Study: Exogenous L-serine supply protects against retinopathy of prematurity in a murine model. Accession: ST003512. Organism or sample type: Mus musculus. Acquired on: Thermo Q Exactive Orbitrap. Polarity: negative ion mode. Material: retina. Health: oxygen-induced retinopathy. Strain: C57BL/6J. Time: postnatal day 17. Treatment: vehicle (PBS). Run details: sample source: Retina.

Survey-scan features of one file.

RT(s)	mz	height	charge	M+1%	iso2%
1006	121.051	3.1e4	-	-	-
1006	163.061	3.0e4	-	-	-
1006	91.029	2.7e4	-	-	-
1006	378.843	2.2e4	-	-	-
1006	171.066	2.0e4	-	-	-
1006	92.024	1.8e4	-	-	-
1006	157.051	1.8e4	-	-	-
1006	134.035	1.7e4	-	-	-
1006	82.040	1.7e4	-	-	-
1006	159.066	1.4e4	-	-	-
1006	186.077	1.3e4	-	-	-
1006	274.953	1.3e4	-	-	-
1006	402.813	1.2e4	-	-	-
1008	273.890	4.8e4	-	-	-
1008	80.964	3.3e4	-	-	-
1008	254.912	3.2e4	-	-	-
1008	456.820	1.9e4	-	-	-
1008	173.008	1.2e4	-	-	-
1008	176.935	1.1e4	-	-	-
1009	175.945	2.1e4	-	-	-
1009	236.902	1.8e4	-	-	-
1009	314.879	1.5e4	-	-	-
1009	338.886	1.4e4	-	-	-
1009	270.924	1.3e4	-	-	-
1009	434.838	1.3e4	-	-	-
1010	109.039	5.7e4	-	-	-
1010	148.050	2.4e4	-	-	-
1010	235.912	2.3e4	1	26	-
1010	253.923	1.8e4	-	-	-
1010	294.879	1.6e4	-	-	-
1010	236.909	1.4e4	-	-	-
1010	176.942	1.4e4	-	-	-
1010	258.949	1.2e4	-	-	-
1012	110.035	1.8e4	-	-	-
1013	330.900	3.9e4	-	-	-
1015	312.890	6.5e4	1	14	10
1016	499.149	3.4e4	-	-	-
1016	471.117	1.3e4	-	-	-
1017	336.897	3.2e4	-	-	-
1017	513.164	2.7e4	1	26	-
